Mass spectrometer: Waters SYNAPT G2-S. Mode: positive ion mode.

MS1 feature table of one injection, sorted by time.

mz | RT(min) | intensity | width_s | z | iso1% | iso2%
556.957 | 19.38 | 2.3e2 | 39 | - | - | -
116.985 | 19.40 | 4.3e2 | 33 | - | - | -
689.192 | 19.40 | 3.2e2 | 24 | - | - | -
416.030 | 19.40 | 2.8e2 | 16 | - | - | -
726.225 | 19.40 | 2.6e2 | 12 | - | - | -
539.163 | 19.41 | 2.6e2 | 10 | - | - | -
594.923 | 19.41 | 2.4e2 | 8 | - | - | -
405.019 | 19.43 | 4.2e2 | 6 | - | - | -
837.213 | 19.43 | 3.0e2 | 9 | - | - | -
703.494 | 19.43 | 2.6e2 | 14 | - | - | -
240.229 | 19.43 | 2.4e2 | 19 | - | - | -
418.942 | 19.45 | 2.7e2 | 47 | - | - | -
216.937 | 19.46 | 2.6e2 | 14 | - | - | -
300.020 | 19.46 | 2.3e2 | 21 | - | - | -
199.178 | 19.48 | 2.8e2 | 14 | - | - | -
161.980 | 19.48 | 2.2e2 | 36 | - | - | -
258.969 | 19.52 | 3.4e2 | 14 | - | - | -
209.170 | 19.52 | 3.2e2 | 14 | - | - | -
190.907 | 19.52 | 2.8e2 | 20 | - | - | -
269.019 | 19.52 | 2.4e2 | 14 | - | - | -
415.953 | 19.53 | 4.0e2 | 23 | - | - | -
529.510 | 19.55 | 3.1e2 | 33 | - | - | -
265.113 | 19.55 | 2.8e2 | 7 | - | - | -
666.577 | 19.55 | 2.5e2 | 39 | - | - | -
354.936 | 19.57 | 3.6e2 | 28 | - | - | -
326.960 | 19.57 | 3.5e2 | 20 | - | - | -
785.223 | 19.57 | 3.5e2 | 13 | 1 | 54 | -
144.100 | 19.57 | 3.4e2 | 39 | - | - | -
332.355 | 19.57 | 2.7e2 | 7 | - | - | -
339.965 | 19.58 | 3.5e2 | 57 | - | - | -
430.435 | 19.58 | 2.8e2 | 74 | - | - | -
159.015 | 19.58 | 2.5e2 | 22 | - | - | -
392.899 | 19.60 | 2.6e2 | 16 | - | - | -
344.980 | 19.60 | 2.6e2 | 18 | - | - | -
472.445 | 19.62 | 4.4e2 | 41 | - | - | -
278.952 | 19.62 | 4.3e2 | 8 | - | - | -
615.172 | 19.62 | 2.6e2 | 19 | - | - | -
415.950 | 19.65 | 4.4e2 | 16 | - | - | -
217.102 | 19.65 | 3.6e2 | 14 | - | - | -
357.064 | 19.65 | 3.5e2 | 25 | - | - | -
332.351 | 19.65 | 3.4e2 | 31 | - | - | -
134.941 | 19.65 | 3.3e2 | 14 | - | - | -
372.936 | 19.65 | 2.8e2 | 19 | - | - | -
275.101 | 19.65 | 2.4e2 | 12 | - | - | -
207.030 | 19.66 | 2.7e2 | 10 | - | - | -
221.080 | 19.66 | 2.4e2 | 25 | - | - | -
512.921 | 19.68 | 4.5e2 | 14 | - | - | -
329.033 | 19.68 | 3.3e2 | 13 | - | - | -
368.420 | 19.68 | 3.3e2 | 35 | - | - | -
593.432 | 19.68 | 3.2e2 | 9 | - | - | -
402.408 | 19.68 | 2.9e2 | 10 | - | - | -
307.060 | 19.68 | 2.5e2 | 6 | - | - | -
258.964 | 19.70 | 4.6e2 | 37 | - | - | -
538.164 | 19.70 | 4.5e2 | 7 | - | - | -
402.090 | 19.70 | 2.8e2 | 29 | - | - | -
594.926 | 19.70 | 2.2e2 | 20 | - | - | -
782.137 | 19.72 | 5.5e2 | 42 | - | - | -
342.015 | 19.72 | 4.2e2 | 6 | - | - | -
343.989 | 19.72 | 2.2e2 | 6 | - | - | -
639.270 | 19.73 | 3.3e2 | 24 | - | - | -
312.151 | 19.75 | 2.9e2 | 10 | - | - | -
283.044 | 19.75 | 2.6e2 | 14 | - | - | -
373.182 | 19.75 | 2.5e2 | 13 | - | - | -
526.423 | 19.75 | 2.4e2 | 36 | - | - | -
496.949 | 19.77 | 4.9e2 | 24 | - | - | -
194.077 | 19.77 | 3.1e2 | 33 | - | - | -
423.196 | 19.78 | 5.0e2 | 9 | - | - | -
613.182 | 19.78 | 4.1e2 | 13 | - | - | -
708.130 | 19.78 | 2.4e2 | 7 | - | - | -
133.061 | 19.80 | 4.5e2 | 5 | - | - | -
837.218 | 19.80 | 3.6e2 | 17 | 1 | 31 | -
394.436 | 19.80 | 3.3e2 | 11 | - | - | -
240.231 | 19.80 | 2.9e2 | 9 | - | - | -
416.036 | 19.82 | 2.4e2 | 13 | - | - | -
407.177 | 19.82 | 2.2e2 | 41 | - | - | -
365.152 | 19.84 | 3.1e2 | 27 | - | - | -
785.215 | 19.85 | 3.5e2 | 9 | - | - | -
529.510 | 19.85 | 3.3e2 | 37 | - | - | -
787.216 | 19.85 | 2.4e2 | 5 | - | - | -
429.080 | 19.87 | 4.0e2 | 23 | - | - | -
281.052 | 19.87 | 3.5e2 | 13 | - | - | -
321.127 | 19.87 | 2.9e2 | 11 | - | - | -
505.099 | 19.92 | 2.7e2 | 22 | - | - | -
143.993 | 19.92 | 2.6e2 | 15 | - | - | -
802.230 | 19.93 | 5.5e2 | 19 | - | - | -
689.186 | 19.93 | 3.6e2 | 28 | - | - | -
332.301 | 19.93 | 3.6e2 | 13 | - | - | -
258.959 | 19.95 | 5.0e2 | 18 | - | - | -
158.994 | 19.95 | 3.5e2 | 10 | - | - | -
230.137 | 19.95 | 3.0e2 | 17 | - | - | -
269.011 | 19.95 | 2.6e2 | 12 | - | - | -
571.421 | 19.95 | 2.4e2 | 18 | - | - | -
258.968 | 19.95 | 2.4e2 | 17 | - | - | -
329.029 | 19.97 | 5.1e2 | 26 | - | - | -
452.911 | 19.97 | 4.3e2 | 14 | - | - | -
300.020 | 19.97 | 4.0e2 | 13 | - | - | -
725.208 | 19.97 | 3.7e2 | 5 | - | - | -
327.377 | 19.97 | 3.2e2 | 17 | - | - | -
339.964 | 19.97 | 3.1e2 | 16 | - | - | -
764.209 | 19.97 | 2.6e2 | 16 | - | - | -
295.191 | 19.97 | 2.5e2 | 11 | - | - | -
375.208 | 19.97 | 2.5e2 | 7 | - | - | -
706.132 | 19.98 | 3.7e2 | 13 | - | - | -
348.323 | 19.98 | 3.5e2 | 20 | - | - | -
278.948 | 19.98 | 3.4e2 | 23 | - | - | -
160.985 | 19.98 | 3.0e2 | 23 | - | - | -
786.220 | 19.98 | 3.0e2 | 23 | - | - | -
240.229 | 19.98 | 2.9e2 | 19 | - | - | -
296.953 | 19.98 | 2.9e2 | 41 | - | - | -
543.562 | 19.98 | 2.4e2 | 14 | - | - | -
100.978 | 19.98 | 2.4e2 | 59 | - | - | -
226.008 | 19.98 | 2.3e2 | 22 | - | - | -
258.275 | 20.00 | 4.6e2 | 15 | - | - | -
104.991 | 20.00 | 4.6e2 | 46 | - | - | -
130.157 | 20.00 | 4.5e2 | 62 | - | - | -
360.954 | 20.00 | 4.2e2 | 24 | - | - | -
345.150 | 20.00 | 3.2e2 | 13 | - | - | -
157.972 | 20.00 | 2.6e2 | 48 | - | - | -
242.281 | 20.00 | 2.3e2 | 10 | - | - | -
275.101 | 20.00 | 2.3e2 | 22 | - | - | -
354.937 | 20.02 | 3.2e2 | 31 | - | - | -
372.934 | 20.02 | 3.0e2 | 13 | - | - | -
182.079 | 20.02 | 2.9e2 | 27 | - | - | -
401.260 | 20.02 | 2.8e2 | 9 | - | - | -
158.976 | 20.04 | 5.0e2 | 39 | - | - | -
522.588 | 20.04 | 4.5e2 | 26 | - | - | -
258.954 | 20.04 | 3.7e2 | 15 | - | - | -
234.914 | 20.04 | 3.5e2 | 22 | - | - | -
305.031 | 20.04 | 3.1e2 | 14 | - | - | -
312.149 | 20.04 | 2.7e2 | 32 | - | - | -
360.328 | 20.04 | 2.7e2 | 9 | - | - | -
445.283 | 20.04 | 2.2e2 | 17 | - | - | -
665.573 | 20.05 | 5.0e2 | 32 | - | - | -
345.001 | 20.05 | 4.3e2 | 47 | - | - | -
781.126 | 20.05 | 3.7e2 | 5 | - | - | -
327.013 | 20.05 | 3.0e2 | 9 | - | - | -
785.219 | 20.07 | 4.1e2 | 12 | - | - | -
725.220 | 20.07 | 3.5e2 | 17 | - | - | -
316.963 | 20.07 | 3.1e2 | 26 | - | - | -
633.103 | 20.07 | 2.6e2 | 28 | - | - | -
429.078 | 20.07 | 2.2e2 | 9 | - | - | -
787.220 | 20.07 | 2.2e2 | 21 | - | - | -
763.212 | 20.09 | 5.3e2 | 10 | - | - | -
375.090 | 20.09 | 4.4e2 | 9 | - | - | -
472.446 | 20.09 | 3.6e2 | 9 | - | - | -
324.982 | 20.09 | 3.4e2 | 26 | - | - | -
129.101 | 20.09 | 2.3e2 | 25 | - | - | -
255.977 | 20.10 | 4.8e2 | 25 | - | - | -
245.011 | 20.10 | 4.3e2 | 45 | - | - | -
101.007 | 20.10 | 4.1e2 | 9 | - | - | -
488.506 | 20.10 | 3.1e2 | 19 | - | - | -
803.237 | 20.10 | 3.0e2 | 6 | - | - | -
618.339 | 20.10 | 2.7e2 | 23 | - | - | -
393.242 | 20.10 | 2.2e2 | 7 | - | - | -
225.006 | 20.12 | 5.3e2 | 24 | - | - | -
837.220 | 20.12 | 4.5e2 | 12 | - | - | -
159.015 | 20.12 | 3.2e2 | 10 | - | - | -
346.341 | 20.12 | 2.9e2 | 23 | - | - | -
304.984 | 20.12 | 2.9e2 | 18 | - | - | -
218.997 | 20.12 | 2.8e2 | 15 | - | - | -
726.215 | 20.12 | 2.7e2 | 12 | - | - | -
133.966 | 20.12 | 2.7e2 | 19 | - | - | -
405.013 | 20.14 | 5.7e2 | 7 | - | - | -
689.191 | 20.14 | 4.5e2 | 6 | - | - | -
402.091 | 20.14 | 3.1e2 | 20 | - | - | -
214.248 | 20.14 | 3.0e2 | 11 | - | - | -
373.181 | 20.14 | 2.6e2 | 26 | - | - | -
258.994 | 20.14 | 2.4e2 | 39 | - | - | -
199.178 | 20.14 | 2.3e2 | 35 | - | - | -
294.925 | 20.16 | 3.5e2 | 38 | - | - | -
306.303 | 20.16 | 3.0e2 | 37 | - | - | -
681.485 | 20.16 | 2.6e2 | 12 | - | - | -
180.976 | 20.18 | 4.3e2 | 24 | - | - | -
149.022 | 20.18 | 3.1e2 | 14 | - | - | -
474.458 | 20.20 | 4.0e2 | 29 | - | - | -
376.926 | 20.20 | 3.4e2 | 20 | - | - | -
357.064 | 20.20 | 2.7e2 | 8 | - | - | -
185.078 | 20.20 | 2.4e2 | 35 | - | - | -
708.119 | 20.22 | 4.6e2 | 12 | 1 | 53 | -
803.231 | 20.22 | 4.1e2 | 41 | - | - | -
221.079 | 20.22 | 2.4e2 | 16 | - | - | -
780.150 | 20.24 | 3.9e2 | 9 | - | - | -
453.203 | 20.24 | 2.8e2 | 12 | - | - | -
374.372 | 20.24 | 2.6e2 | 58 | - | - | -
403.408 | 20.24 | 2.5e2 | 19 | - | - | -
209.008 | 20.24 | 2.2e2 | 9 | - | - | -
176.950 | 20.25 | 4.0e2 | 15 | - | - | -
332.304 | 20.25 | 2.7e2 | 14 | - | - | -
269.018 | 20.25 | 2.4e2 | 21 | - | - | -
262.973 | 20.25 | 2.4e2 | 8 | - | - | -
726.218 | 20.25 | 2.4e2 | 9 | - | - | -
312.153 | 20.29 | 2.3e2 | 8 | - | - | -
429.083 | 20.30 | 5.1e2 | 13 | - | - | -
416.030 | 20.30 | 4.2e2 | 9 | - | - | -
149.025 | 20.30 | 2.8e2 | 9 | - | - | -
345.005 | 20.32 | 3.0e2 | 14 | - | - | -
390.904 | 20.32 | 2.4e2 | 26 | - | - | -
530.521 | 20.34 | 6.0e2 | 62 | - | - | -
133.062 | 20.34 | 5.3e2 | 5 | - | - | -
266.995 | 20.34 | 3.4e2 | 14 | - | - | -
259.934 | 20.34 | 3.0e2 | 27 | - | - | -
316.992 | 20.34 | 2.5e2 | 22 | - | - | -
360.954 | 20.36 | 4.5e2 | 37 | - | - | -
354.934 | 20.36 | 3.5e2 | 14 | - | - | -
500.479 | 20.36 | 3.1e2 | 17 | - | - | -
315.082 | 20.36 | 2.5e2 | 26 | - | - | -
344.983 | 20.36 | 2.2e2 | 9 | - | - | -
282.049 | 20.37 | 3.6e2 | 24 | - | - | -
416.924 | 20.37 | 2.3e2 | 6 | - | - | -
278.951 | 20.41 | 4.8e2 | 16 | - | - | -
300.019 | 20.41 | 2.9e2 | 12 | - | - | -
782.130 | 20.42 | 4.3e2 | 14 | - | - | -
804.234 | 20.42 | 3.4e2 | 6 | - | - | -
182.079 | 20.42 | 2.4e2 | 71 | - | - | -
322.987 | 20.45 | 5.9e2 | 14 | 1 | 25 | -
665.570 | 20.45 | 5.5e2 | 9 | 1 | 43 | -
408.356 | 20.45 | 3.9e2 | 6 | - | - | -
633.105 | 20.45 | 3.4e2 | 13 | - | - | -
258.955 | 20.45 | 2.7e2 | 9 | - | - | -
321.126 | 20.45 | 2.5e2 | 55 | - | - | -
314.918 | 20.45 | 2.3e2 | 20 | - | - | -
472.442 | 20.47 | 3.3e2 | 18 | - | - | -
142.974 | 20.47 | 3.2e2 | 33 | - | - | -
394.436 | 20.47 | 2.8e2 | 24 | - | - | -
327.377 | 20.47 | 2.7e2 | 62 | - | - | -
139.121 | 20.47 | 2.5e2 | 40 | - | - | -
474.464 | 20.49 | 3.4e2 | 9 | - | - | -
726.215 | 20.49 | 3.2e2 | 16 | - | - | -
409.178 | 20.49 | 2.7e2 | 32 | - | - | -
618.338 | 20.49 | 2.6e2 | 10 | - | - | -
339.966 | 20.49 | 2.2e2 | 15 | - | - | -
688.200 | 20.50 | 5.5e2 | 9 | - | - | -
335.337 | 20.50 | 4.6e2 | 51 | - | - | -
689.186 | 20.50 | 3.8e2 | 26 | - | - | -
552.627 | 20.50 | 3.3e2 | 6 | - | - | -
127.073 | 20.50 | 3.1e2 | 11 | - | - | -
275.102 | 20.50 | 3.1e2 | 22 | - | - | -
291.072 | 20.50 | 3.1e2 | 14 | - | - | -
116.984 | 20.50 | 2.7e2 | 68 | - | - | -
763.197 | 20.50 | 2.6e2 | 11 | - | - | -
543.561 | 20.50 | 2.2e2 | 16 | - | - | -
363.367 | 20.52 | 4.7e2 | 21 | - | - | -
265.112 | 20.52 | 3.6e2 | 65 | - | - | -
170.126 | 20.52 | 2.4e2 | 19 | - | - | -
637.457 | 20.52 | 2.2e2 | 23 | - | - | -
332.921 | 20.52 | 2.2e2 | 9 | - | - | -
803.235 | 20.54 | 3.8e2 | 57 | - | - | -
376.926 | 20.54 | 3.8e2 | 8 | - | - | -
727.216 | 20.54 | 2.9e2 | 24 | - | - | -
416.032 | 20.54 | 2.8e2 | 14 | - | - | -
526.423 | 20.54 | 2.5e2 | 37 | - | - | -
539.157 | 20.54 | 2.4e2 | 12 | - | - | -
346.127 | 20.54 | 2.3e2 | 19 | - | - | -
571.592 | 20.56 | 3.6e2 | 15 | - | - | -
663.443 | 20.56 | 3.2e2 | 28 | - | - | -
288.083 | 20.56 | 2.2e2 | 10 | - | - | -
408.356 | 20.57 | 3.4e2 | 33 | - | - | -
326.961 | 20.57 | 3.4e2 | 68 | - | - | -
139.913 | 20.57 | 3.1e2 | 39 | - | - | -
452.910 | 20.57 | 2.3e2 | 36 | - | - | -
489.312 | 20.57 | 2.2e2 | 11 | - | - | -
802.243 | 20.59 | 5.3e2 | 15 | - | - | -
344.997 | 20.59 | 3.8e2 | 15 | - | - | -
357.062 | 20.59 | 3.6e2 | 10 | - | - | -
160.899 | 20.59 | 2.8e2 | 7 | - | - | -
436.931 | 20.61 | 4.0e2 | 6 | - | - | -
708.126 | 20.61 | 3.2e2 | 11 | - | - | -
430.082 | 20.61 | 2.4e2 | 19 | - | - | -
631.106 | 20.62 | 5.1e2 | 9 | - | - | -
429.083 | 20.62 | 4.7e2 | 54 | - | - | -
503.099 | 20.62 | 4.5e2 | 47 | - | - | -
202.966 | 20.62 | 3.5e2 | 37 | - | - | -
403.408 | 20.62 | 3.2e2 | 16 | - | - | -
373.178 | 20.62 | 2.4e2 | 14 | - | - | -
346.342 | 20.62 | 2.3e2 | 26 | - | - | -
522.588 | 20.64 | 4.7e2 | 16 | - | - | -
200.986 | 20.64 | 3.7e2 | 25 | - | - | -
365.152 | 20.64 | 3.6e2 | 20 | - | - | -
519.129 | 20.64 | 3.6e2 | 10 | - | - | -
149.023 | 20.64 | 3.6e2 | 18 | - | - | -
500.478 | 20.64 | 3.2e2 | 14 | - | - | -
304.983 | 20.64 | 3.0e2 | 26 | - | - | -
539.151 | 20.64 | 2.8e2 | 6 | - | - | -
277.101 | 20.64 | 2.5e2 | 46 | - | - | -
316.963 | 20.64 | 2.4e2 | 7 | - | - | -
332.916 | 20.64 | 2.2e2 | 7 | - | - | -
294.924 | 20.66 | 3.6e2 | 13 | - | - | -
242.983 | 20.68 | 5.7e2 | 9 | - | - | -
785.219 | 20.68 | 4.2e2 | 14 | - | - | -
282.047 | 20.68 | 3.8e2 | 19 | - | - | -
125.106 | 20.68 | 3.1e2 | 12 | - | - | -
637.295 | 20.68 | 2.9e2 | 67 | - | - | -
306.304 | 20.68 | 2.7e2 | 24 | - | - | -
226.177 | 20.69 | 5.1e2 | 22 | - | - | -
837.234 | 20.69 | 4.3e2 | 12 | - | - | -
502.490 | 20.69 | 3.9e2 | 15 | - | - | -
231.062 | 20.69 | 3.0e2 | 23 | - | - | -
216.937 | 20.69 | 2.8e2 | 13 | - | - | -
323.221 | 20.69 | 2.4e2 | 8 | - | - | -
488.502 | 20.72 | 4.7e2 | 20 | - | - | -
230.137 | 20.72 | 3.3e2 | 27 | - | - | -
269.017 | 20.74 | 3.2e2 | 9 | - | - | -
324.982 | 20.74 | 2.6e2 | 10 | - | - | -
782.145 | 20.76 | 3.9e2 | 11 | - | - | -
278.948 | 20.76 | 3.3e2 | 15 | - | - | -
242.281 | 20.76 | 2.2e2 | 20 | - | - | -
786.222 | 20.77 | 3.7e2 | 10 | - | - | -
803.244 | 20.77 | 2.2e2 | 10 | - | - | -
528.500 | 20.79 | 4.6e2 | 10 | - | - | -
570.585 | 20.81 | 6.0e2 | 20 | - | - | -
149.023 | 20.81 | 2.9e2 | 45 | - | - | -
261.128 | 20.81 | 2.7e2 | 26 | - | - | -
332.996 | 20.81 | 2.3e2 | 9 | - | - | -
226.105 | 20.82 | 4.7e2 | 6 | - | - | -
262.975 | 20.82 | 3.3e2 | 9 | - | - | -
332.303 | 20.82 | 2.8e2 | 11 | - | - | -
400.978 | 20.82 | 2.6e2 | 81 | - | - | -
615.444 | 20.82 | 2.2e2 | 18 | - | - | -
389.391 | 20.84 | 5.9e2 | 82 | - | - | -
530.524 | 20.84 | 3.1e2 | 3 | - | - | -
240.229 | 20.86 | 3.4e2 | 28 | - | - | -
402.398 | 20.86 | 3.3e2 | 15 | - | - | -
365.153 | 20.86 | 2.3e2 | 24 | - | - | -
283.044 | 20.86 | 2.3e2 | 21 | - | - | -
307.059 | 20.88 | 2.9e2 | 30 | - | - | -
332.349 | 20.88 | 2.3e2 | 16 | - | - | -
417.027 | 20.88 | 2.3e2 | 15 | - | - | -
489.047 | 20.89 | 3.0e2 | 15 | - | - | -
531.524 | 20.89 | 2.7e2 | 67 | - | - | -
266.997 | 20.91 | 2.7e2 | 7 | - | - | -
430.435 | 20.91 | 2.3e2 | 63 | - | - | -
241.982 | 20.93 | 4.1e2 | 16 | - | - | -
258.960 | 20.93 | 2.7e2 | 19 | - | - | -
282.088 | 20.94 | 2.8e2 | 12 | - | - | -
526.426 | 20.94 | 2.2e2 | 8 | - | - | -
725.215 | 20.96 | 3.1e2 | 45 | - | - | -
357.064 | 20.96 | 2.8e2 | 20 | - | - | -
343.987 | 20.96 | 2.3e2 | 14 | - | - | -
556.433 | 20.96 | 2.3e2 | 25 | - | - | -
402.095 | 20.99 | 4.0e2 | 7 | - | - | -
348.320 | 20.99 | 3.9e2 | 5 | - | - | -
405.014 | 20.99 | 3.2e2 | 21 | - | - | -
523.592 | 20.99 | 2.8e2 | 31 | - | - | -
681.569 | 20.99 | 2.3e2 | 12 | - | - | -
547.351 | 20.99 | 2.3e2 | 63 | - | - | -
295.190 | 20.99 | 2.2e2 | 29 | - | - | -
277.101 | 21.01 | 2.7e2 | 18 | - | - | -
127.073 | 21.01 | 2.4e2 | 28 | - | - | -
172.941 | 21.01 | 2.3e2 | 16 | - | - | -
221.081 | 21.02 | 3.2e2 | 13 | - | - | -
258.278 | 21.02 | 3.1e2 | 9 | - | - | -
226.106 | 21.02 | 3.1e2 | 19 | - | - | -
266.993 | 21.02 | 2.5e2 | 11 | - | - | -
157.973 | 21.02 | 2.4e2 | 5 | - | - | -
253.224 | 21.04 | 2.7e2 | 29 | - | - | -
783.128 | 21.04 | 2.6e2 | 12 | - | - | -
429.233 | 21.06 | 2.6e2 | 32 | - | - | -
836.237 | 21.08 | 5.1e2 | 16 | - | - | -
788.223 | 21.08 | 3.4e2 | 11 | - | - | -
329.027 | 21.09 | 3.1e2 | 11 | - | - | -
346.341 | 21.09 | 2.8e2 | 7 | - | - | -
169.965 | 21.09 | 2.2e2 | 15 | - | - | -
500.473 | 21.11 | 3.4e2 | 19 | - | - | -
632.102 | 21.11 | 2.6e2 | 32 | - | - | -
710.199 | 21.11 | 2.4e2 | 19 | - | - | -
312.153 | 21.11 | 2.3e2 | 14 | - | - | -
148.085 | 21.11 | 2.2e2 | 22 | - | - | -
402.091 | 21.14 | 3.3e2 | 6 | - | - | -
552.626 | 21.14 | 3.1e2 | 51 | - | - | -
403.406 | 21.14 | 3.1e2 | 17 | - | - | -
368.419 | 21.14 | 3.0e2 | 28 | - | - | -
266.999 | 21.14 | 2.5e2 | 15 | - | - | -
247.037 | 21.14 | 2.3e2 | 25 | - | - | -
460.468 | 21.16 | 4.9e2 | 5 | - | - | -
522.586 | 21.16 | 3.0e2 | 10 | - | - | -
614.472 | 21.16 | 2.6e2 | 15 | - | - | -
530.526 | 21.18 | 4.8e2 | 5 | - | - | -
665.573 | 21.18 | 4.0e2 | 20 | - | - | -
803.241 | 21.18 | 3.1e2 | 18 | - | - | -
207.030 | 21.18 | 3.0e2 | 14 | - | - | -
332.302 | 21.18 | 2.3e2 | 19 | - | - | -
322.956 | 21.18 | 2.2e2 | 7 | - | - | -
324.986 | 21.20 | 2.8e2 | 10 | - | - | -
195.183 | 21.20 | 2.4e2 | 13 | - | - | -
257.965 | 21.21 | 5.2e2 | 38 | - | - | -
202.965 | 21.21 | 2.7e2 | 16 | - | - | -
269.018 | 21.21 | 2.2e2 | 28 | - | - | -
614.166 | 21.23 | 4.8e2 | 23 | 1 | 37 | -
763.213 | 21.23 | 4.8e2 | 7 | - | - | -
143.036 | 21.23 | 3.1e2 | 34 | - | - | -
787.220 | 21.23 | 2.8e2 | 68 | - | - | -
366.408 | 21.23 | 2.6e2 | 9 | - | - | -
265.113 | 21.23 | 2.5e2 | 10 | - | - | -
496.948 | 21.23 | 2.3e2 | 32 | - | - | -
423.158 | 21.23 | 2.2e2 | 8 | - | - | -
282.048 | 21.26 | 3.7e2 | 49 | - | - | -
221.080 | 21.26 | 2.9e2 | 10 | - | - | -
214.952 | 21.28 | 3.9e2 | 30 | - | - | -
474.459 | 21.28 | 3.8e2 | 51 | - | - | -
294.929 | 21.31 | 2.4e2 | 5 | - | - | -
